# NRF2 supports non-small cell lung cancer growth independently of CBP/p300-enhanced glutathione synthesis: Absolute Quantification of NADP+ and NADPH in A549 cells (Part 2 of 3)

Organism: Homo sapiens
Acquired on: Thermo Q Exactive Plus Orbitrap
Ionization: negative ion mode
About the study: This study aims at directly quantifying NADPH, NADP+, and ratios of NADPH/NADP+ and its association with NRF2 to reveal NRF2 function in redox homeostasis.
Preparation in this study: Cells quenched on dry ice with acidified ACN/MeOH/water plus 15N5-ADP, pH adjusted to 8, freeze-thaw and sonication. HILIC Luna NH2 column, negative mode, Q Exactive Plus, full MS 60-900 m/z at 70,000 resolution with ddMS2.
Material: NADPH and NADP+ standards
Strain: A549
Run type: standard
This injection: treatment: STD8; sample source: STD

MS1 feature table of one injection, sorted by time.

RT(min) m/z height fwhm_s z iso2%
2.78 390.255 2.7e4 24 - -
2.78 141.012 3.3e5 6 - -
2.78 99.007 2.9e5 2 - -
2.78 172.950 7.1e4 2 - -
2.78 173.961 3.5e4 11 - -
2.78 236.185 3.1e4 5 - -
2.78 509.022 2.7e4 47 - -
2.78 184.088 2.6e4 14 - -
2.79 193.054 1.1e5 14 - -
2.79 485.313 8.7e4 38 1 -
2.79 427.019 5.2e4 48 - -
2.79 135.971 4.4e5 2 - -
2.79 61.021 7.8e4 3 - -
2.79 141.026 7.2e4 43 - -
2.81 96.977 4.1e5 5 - -
2.81 141.013 3.5e5 9 - -
2.81 236.166 3.2e4 38 - -
2.81 450.981 2.6e4 10 - -
2.82 175.043 1.1e6 4 - -
2.82 94.981 1.0e6 3 - -
2.83 202.978 3.5e4 5 - -
2.83 172.969 2.6e4 5 - -
2.84 172.099 4.1e4 2 - -
2.84 196.903 2.6e4 3 - -
2.84 94.981 1.0e6 2 - -
2.84 115.004 3.1e5 12 - -
2.84 172.096 1.1e5 4 - -
2.84 144.046 6.1e4 56 - -
2.84 188.952 2.9e4 13 - -
2.84 408.283 2.7e4 22 - -
2.85 73.030 5.2e5 6 - -
2.85 68.996 1.5e5 10 - -
2.85 217.036 2.5e4 4 - -
2.85 469.029 5.4e4 5 - -
2.86 135.971 4.2e5 1 - -
2.87 94.981 1.0e6 2 - -
2.87 364.239 2.7e4 20 - -
2.87 138.934 2.6e4 2 - -
2.87 71.014 2.0e5 11 - -
2.87 410.988 7.4e4 22 - -
2.87 627.019 5.8e4 60 - -
2.88 172.950 7.7e4 7 - -
2.88 202.978 3.9e4 3 - -
2.88 126.997 3.0e4 5 - -
2.88 217.995 2.5e4 9 - -
2.89 76.970 3.5e5 5 - -
2.89 216.983 4.8e4 13 - -
2.90 210.008 2.5e4 20 - -
2.90 154.941 1.3e5 13 - -
2.92 175.043 1.2e6 8 - -
2.92 73.030 5.2e5 3 - -
2.92 189.008 2.6e4 13 - -
2.93 202.997 3.1e4 8 - -
2.94 141.030 5.2e4 3 - -
2.94 217.027 4.8e4 5 - -
2.94 217.034 3.2e4 9 - -
2.94 216.972 3.2e4 3 - -
2.94 216.977 3.0e4 4 - -
2.94 94.981 1.1e6 2 - -
2.94 115.004 3.5e5 3 - -
2.94 202.978 3.0e4 2 - -
2.95 141.012 3.6e5 14 - -
2.95 172.081 1.1e5 6 - -
2.95 172.951 8.4e4 7 - -
2.95 126.905 5.8e4 37 - -
2.95 126.997 3.2e4 5 - -
2.96 407.281 9.8e4 57 - -
2.96 172.965 6.7e4 3 - -
2.96 156.057 1.4e6 8 - -
2.96 96.977 3.0e5 2 - -
2.97 135.971 3.7e5 1 - -
2.98 188.035 4.5e4 39 - -
2.98 73.030 5.0e5 8 - -
2.99 141.012 3.4e5 6 - -
3.00 135.971 3.4e5 8 - -
3.00 173.962 2.9e4 3 - -
3.00 115.004 3.3e5 2 - -
3.00 216.979 4.1e4 7 - -
3.00 216.972 2.6e4 6 - -
3.01 76.970 3.6e5 3 - -
3.01 172.081 9.3e4 9 - -
3.01 329.031 3.9e4 8 - -
3.01 216.973 2.8e4 4 - -
3.01 91.030 3.4e4 5 - -
3.01 84.951 2.9e4 7 - -
3.02 115.004 3.5e5 2 - -
3.02 259.921 2.6e4 9 - -
3.02 175.043 1.1e6 3 - -
3.02 299.013 3.1e4 3 - -
3.02 202.998 2.7e4 5 - -
3.04 68.996 1.5e5 29 - -
3.04 141.028 4.5e4 24 - -
3.04 141.033 3.8e4 9 - -
3.05 141.037 2.6e4 8 - -
3.06 193.054 1.0e5 9 - -
3.07 76.970 3.4e5 3 - -
3.07 141.012 3.1e5 8 - -
3.07 328.985 6.7e4 77 - -
3.07 216.972 2.6e4 2 - -
3.08 133.015 6.7e5 6 - -
